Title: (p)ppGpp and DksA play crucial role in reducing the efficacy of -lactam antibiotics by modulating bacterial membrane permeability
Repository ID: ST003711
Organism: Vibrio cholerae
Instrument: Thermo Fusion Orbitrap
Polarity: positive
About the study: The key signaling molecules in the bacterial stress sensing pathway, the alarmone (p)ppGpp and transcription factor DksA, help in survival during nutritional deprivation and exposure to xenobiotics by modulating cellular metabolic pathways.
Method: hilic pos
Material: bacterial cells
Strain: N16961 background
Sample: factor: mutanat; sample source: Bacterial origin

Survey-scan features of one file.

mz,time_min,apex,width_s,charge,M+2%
680.6717,6.53,1.2e4,11,-,-
296.8530,6.53,1.2e4,20,-,-
512.7906,6.53,1.1e4,16,-,-
259.2268,6.53,1.0e4,211,-,-
448.7597,6.53,1.0e4,14,-,-
702.6538,6.53,9.7e3,12,-,-
648.7237,6.53,9.3e3,9,-,-
230.0424,6.53,8.8e3,30,-,-
546.7365,6.53,8.6e3,11,-,-
530.7628,6.53,7.2e3,11,-,-
357.2497,6.53,7.1e3,9,-,-
290.2690,6.53,6.8e3,50,-,-
686.6794,6.53,6.4e3,7,-,-
350.7828,6.53,5.5e3,18,-,-
286.2378,6.53,4.5e3,30,-,-
158.9220,6.56,6.1e4,14,-,-
430.7876,6.56,4.0e4,16,-,-
446.7616,6.56,3.3e4,16,-,-
254.1612,6.56,2.2e4,9,-,-
414.8138,6.56,1.8e4,14,-,-
108.0557,6.56,1.8e4,20,-,-
131.0816,6.56,9.8e3,44,-,-
432.7857,6.56,9.6e3,14,-,-
484.7175,6.56,9.3e3,16,-,-
452.7696,6.56,8.8e3,12,-,-
334.3034,6.56,8.6e3,35,-,-
283.2246,6.56,7.3e3,34,-,-
416.9152,6.56,6.9e3,19,-,-
246.1813,6.56,6.5e3,21,-,-
426.8970,6.56,5.8e3,14,-,-
290.2771,6.56,4.9e3,30,-,-
284.2948,6.56,4.7e3,35,-,-
558.6501,6.56,4.6e3,16,-,-
520.6943,6.56,4.4e3,19,-,-
176.8941,6.59,2.5e4,28,-,-
406.7434,6.59,1.6e4,30,-,-
368.7875,6.59,1.5e4,28,-,-
142.9481,6.59,1.2e4,25,-,-
370.7850,6.59,9.5e3,30,-,-
127.1231,6.59,8.8e3,35,-,-
386.7590,6.59,7.3e3,18,-,-
568.7184,6.59,6.3e3,9,-,-
215.1254,6.59,6.3e3,35,-,-
482.4052,6.59,4.9e3,14,-,-
351.3299,6.59,4.6e3,14,-,-
196.8779,6.62,5.5e4,32,-,-
130.0976,6.62,2.2e4,71,-,-
215.2231,6.62,2.0e4,34,-,-
143.1179,6.62,1.7e4,19,-,-
389.2395,6.62,1.7e4,9,-,-
384.7614,6.62,1.4e4,30,-,-
468.7436,6.62,1.3e4,25,-,-
445.1201,6.62,1.2e4,41,-,-
316.8368,6.62,9.8e3,28,-,-
146.0812,6.62,8.6e3,16,-,-
352.8134,6.62,7.1e3,25,-,-
526.7022,6.62,6.2e3,12,-,-
542.6763,6.62,5.8e3,23,-,-
213.2074,6.62,4.9e3,25,-,-
227.2230,6.62,4.9e3,32,-,-
544.6739,6.62,4.7e3,9,-,-
172.1526,6.62,4.6e3,32,-,-
202.1550,6.65,1.3e4,9,-,-
146.1652,6.65,5.9e3,28,-,-
504.7202,6.65,4.9e3,9,-,-
444.6993,6.65,4.8e3,25,-,-
203.2230,6.68,6.7e4,23,-,-
153.0999,6.68,2.0e4,9,-,-
131.0995,6.68,1.3e4,5,-,-
130.7200,6.68,9.4e3,7,-,-
545.3222,6.68,9.4e3,9,-,-
131.5179,6.68,9.3e3,7,-,-
390.7694,6.68,8.8e3,25,-,-
131.2059,6.68,5.7e3,7,-,-
464.7021,6.68,5.2e3,21,-,-
323.2987,6.68,5.0e3,35,-,-
543.1323,6.71,6.4e4,7,1,-
132.1150,6.71,5.3e4,9,-,-
169.0738,6.71,3.5e4,9,-,-
168.1496,6.71,3.0e4,16,-,-
487.1657,6.71,1.8e4,7,-,-
527.1585,6.71,1.7e4,7,-,-
325.1129,6.71,1.7e4,7,-,-
679.0652,6.71,1.5e4,7,-,-
418.2297,6.71,1.5e4,7,-,-
408.7410,6.71,9.8e3,30,-,-
505.1761,6.71,9.4e3,7,-,-
161.1285,6.71,7.4e3,11,-,-
276.1555,6.71,6.7e3,11,-,-
72.0445,6.71,6.6e3,11,-,-
420.6730,6.71,6.3e3,21,-,-
84.0809,6.71,4.5e3,32,-,-
422.7172,6.74,9.6e3,32,-,-
118.0994,6.74,8.2e3,7,-,-
229.1183,6.74,6.5e3,7,-,-
482.6734,6.74,6.2e3,27,-,-
187.1264,6.74,5.2e3,35,-,-
98.9755,6.74,4.8e3,23,-,-
173.1285,6.74,4.5e3,11,-,-
347.1925,6.77,3.1e4,7,-,-
309.1081,6.77,2.4e4,11,-,-
247.1289,6.77,1.9e4,9,-,-
346.7405,6.77,1.2e4,25,-,-
306.7872,6.77,9.8e3,27,-,-
198.8760,6.77,9.5e3,28,-,-
308.7845,6.77,8.7e3,23,-,-
334.8088,6.77,5.7e3,25,-,-
302.2552,6.77,5.1e3,23,-,-
126.0914,6.77,4.7e3,11,-,-
219.1340,6.80,4.0e4,7,-,-
289.2738,6.80,2.0e4,165,-,-
247.2268,6.80,1.2e4,78,-,-
257.0898,6.80,9.3e3,7,-,-
199.1917,6.80,7.6e3,35,-,-
424.7149,6.80,7.4e3,23,-,-
480.6761,6.80,7.2e3,23,-,-
322.7612,6.80,6.3e3,25,-,-
309.2274,6.80,6.1e3,44,-,-
257.2476,6.80,5.9e3,41,-,-
289.2375,6.80,5.5e3,34,-,-
370.7667,6.80,5.4e3,23,-,-
117.0911,6.83,5.7e4,211,1,-
270.8105,6.83,2.0e4,27,-,-
286.7844,6.83,1.9e4,30,-,-
180.9040,6.83,1.8e4,27,-,-
371.3157,6.83,1.6e4,273,-,-
123.0554,6.83,1.2e4,78,-,-
132.1496,6.83,1.2e4,34,-,-
234.8339,6.83,1.1e4,30,-,-
272.8080,6.83,8.6e3,28,-,-
264.2534,6.83,8.6e3,20,-,-
104.9924,6.83,8.3e3,44,-,-
81.0530,6.83,7.1e3,25,-,-
306.3004,6.83,6.1e3,46,-,-
330.7663,6.83,5.8e3,21,-,-
496.6500,6.83,5.5e3,21,-,-
504.6553,6.83,5.4e3,7,-,-
180.1594,6.83,5.4e3,9,-,-
148.6567,6.83,4.7e3,18,-,-
269.2112,6.83,4.6e3,27,-,-
112.0870,6.83,4.6e3,28,-,-
237.0904,6.86,6.4e4,9,-,-
163.1329,6.86,3.4e4,59,-,-
271.1055,6.86,1.8e4,7,-,-
85.1013,6.86,1.6e4,112,-,-
275.0463,6.86,1.4e4,9,-,-
288.7820,6.86,1.3e4,28,-,-
280.1625,6.86,9.3e3,25,-,-
254.8366,6.86,9.1e3,28,-,-
354.2851,6.86,8.6e3,48,-,-
175.1329,6.86,8.0e3,199,-,-
205.0859,6.86,6.9e3,41,-,-
99.1169,6.86,6.8e3,34,-,-
204.2264,6.86,6.8e3,28,-,-
276.2535,6.86,6.7e3,46,-,-
418.6757,6.86,5.8e3,21,-,-
404.6990,6.86,5.6e3,18,-,-
189.0693,6.86,5.5e3,7,-,-
85.0762,6.86,4.8e3,19,-,-
434.6498,6.86,4.4e3,19,-,-
121.0860,6.88,6.6e4,142,-,-
210.1700,6.88,1.7e4,216,-,-
344.7431,6.88,1.2e4,23,-,-
391.2844,6.88,1.2e4,50,-,-
107.0704,6.88,8.8e3,53,-,-
199.2056,6.88,7.6e3,27,-,-
328.7691,6.88,7.6e3,25,-,-
292.7926,6.88,7.3e3,18,-,-
392.7669,6.88,7.0e3,16,-,-
137.1325,6.88,6.3e3,43,-,-
465.1437,6.88,6.2e3,37,-,-
218.8599,6.88,5.7e3,25,-,-
99.0806,6.88,5.5e3,35,-,-
246.7840,6.88,5.5e3,12,-,-
320.7168,6.88,5.4e3,9,-,-
446.6968,6.88,5.1e3,19,-,-
611.1845,6.88,5.0e3,27,-,-
142.0863,6.88,4.8e3,9,-,-
191.1026,6.91,6.9e4,7,-,-
667.2293,6.91,5.6e4,7,-,-
103.0755,6.91,4.8e4,153,-,-
128.0707,6.91,3.0e4,9,-,-
217.1547,6.91,2.1e4,11,-,-
297.2399,6.91,1.5e4,51,-,-
129.1023,6.91,1.2e4,14,-,-
199.1693,6.91,9.6e3,66,-,-
360.9781,6.91,9.3e3,48,-,-
96.9219,6.91,9.3e3,18,-,-
293.1748,6.91,7.6e3,48,-,-
366.7250,6.91,6.5e3,14,-,-
324.7585,6.91,6.1e3,28,-,-
274.8264,6.91,5.0e3,19,-,-
183.0615,6.91,5.0e3,25,-,-
260.7609,6.91,4.9e3,16,-,-
116.0165,6.91,4.9e3,7,-,-
253.0854,6.91,4.8e3,9,-,-
244.7869,6.91,4.4e3,9,-,-
149.0234,6.94,1.6e4,89,-,-
308.7665,6.94,1.6e4,19,-,-
141.1638,6.94,1.2e4,58,-,-
